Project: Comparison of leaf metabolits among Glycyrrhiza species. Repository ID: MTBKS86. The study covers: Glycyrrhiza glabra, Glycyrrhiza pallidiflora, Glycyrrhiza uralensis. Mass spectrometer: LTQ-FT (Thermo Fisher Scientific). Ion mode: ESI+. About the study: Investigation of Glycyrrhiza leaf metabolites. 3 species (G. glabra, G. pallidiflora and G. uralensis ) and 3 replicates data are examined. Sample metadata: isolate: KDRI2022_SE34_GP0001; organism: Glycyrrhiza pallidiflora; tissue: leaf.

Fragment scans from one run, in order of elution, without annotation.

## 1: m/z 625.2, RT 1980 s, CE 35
Mass|height
607.3|100
317.1|82
413.3|34
479.1|15
593.2|12
395.2|11
381.3|8
412.6|6

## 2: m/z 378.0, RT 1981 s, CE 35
Mass|height
310.0|100

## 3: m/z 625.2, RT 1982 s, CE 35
Mass|height
607.3|100
413.2|36
395.2|15
593.4|10
381.3|7
317.1|5
412.4|4

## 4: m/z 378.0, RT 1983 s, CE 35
Mass|height
310.0|100

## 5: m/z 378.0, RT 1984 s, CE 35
Mass|height
310.0|100

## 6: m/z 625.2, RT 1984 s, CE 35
Mass|height
607.3|100
413.2|41
395.2|15
593.3|9
317.1|9
381.2|7

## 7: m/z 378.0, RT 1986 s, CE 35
Mass|height
310.0|100

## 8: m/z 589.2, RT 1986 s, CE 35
Mass|height
545.3|100
427.2|86
571.2|68
527.3|25
544.6|23
367.3|22
570.2|19
503.3|19
559.2|14
317.1|12
513.0|12
341.3|10
483.6|10
523.2|10
441.2|9
543.3|9
443.1|9
394.9|9

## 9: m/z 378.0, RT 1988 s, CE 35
Mass|height
310.0|100

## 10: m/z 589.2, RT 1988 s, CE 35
Mass|height
545.3|100
427.3|76
571.3|63
559.1|29
544.5|16
526.8|16
317.2|14
570.4|14
367.3|13
503.0|12
513.2|12
499.2|12
437.2|11
413.1|10
394.8|10
553.4|9
527.5|8
557.2|8

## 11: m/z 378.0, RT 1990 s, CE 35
Mass|height
310.0|100

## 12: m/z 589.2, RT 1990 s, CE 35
Mass|height
545.3|100
427.2|92
571.2|86
437.1|28
559.2|24
413.3|24
527.3|23
513.2|20
453.1|17
544.5|17
557.2|17
503.1|14
445.1|12
543.2|12
409.2|11
317.2|11
449.4|11
399.4|11

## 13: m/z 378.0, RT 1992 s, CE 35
Mass|height
310.0|100

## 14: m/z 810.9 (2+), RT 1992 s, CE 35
Mass|height
736.3|100
737.0|92
679.8|59
680.5|46
788.1|32
1164.5|30
666.0|27
722.4|17
1165.6|15
1065.5|13
723.0|13
1221.6|12
793.7|10
792.9|10
1222.6|8
727.6|8
801.7|7
994.5|7

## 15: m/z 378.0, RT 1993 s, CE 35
Mass|height
310.0|100

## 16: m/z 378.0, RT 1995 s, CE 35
Mass|height
310.0|100

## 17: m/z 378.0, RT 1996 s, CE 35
Mass|height
310.0|100

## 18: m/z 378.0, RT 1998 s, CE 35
Mass|height
310.0|100

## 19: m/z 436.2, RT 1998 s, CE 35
Mass|height
374.2|100
418.2|91
195.1|60
224.2|35
376.1|29
341.3|26
355.9|26
375.2|25
421.2|24
427.3|22
355.0|20
419.1|19
363.5|17
299.1|16
404.3|15
408.1|14
377.1|14
422.0|13

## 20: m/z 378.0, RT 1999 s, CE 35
Mass|height
310.0|100

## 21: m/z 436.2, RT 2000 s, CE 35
Mass|height
374.2|100
195.1|37
418.1|21
341.0|14
404.3|14
355.4|14
376.1|12
420.2|11
362.1|8
393.2|8
424.2|7
409.0|7
408.3|7
275.2|7
342.9|6
421.2|6
293.2|6
392.2|6

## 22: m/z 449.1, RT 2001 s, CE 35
Mass|height
287.1|100

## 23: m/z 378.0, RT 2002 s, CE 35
Mass|height
310.0|100

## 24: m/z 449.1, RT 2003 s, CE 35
Mass|height
287.1|100

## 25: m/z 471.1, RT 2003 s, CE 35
Mass|height
309.0|100
185.0|94
443.2|8

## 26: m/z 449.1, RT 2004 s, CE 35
Mass|height
287.1|100

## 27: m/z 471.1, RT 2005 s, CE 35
Mass|height
309.0|100
185.1|91
443.2|8

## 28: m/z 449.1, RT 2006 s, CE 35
Mass|height
287.1|100

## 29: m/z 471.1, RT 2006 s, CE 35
Mass|height
309.0|100
185.1|85
443.3|7

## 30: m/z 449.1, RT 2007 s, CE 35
Mass|height
287.1|100
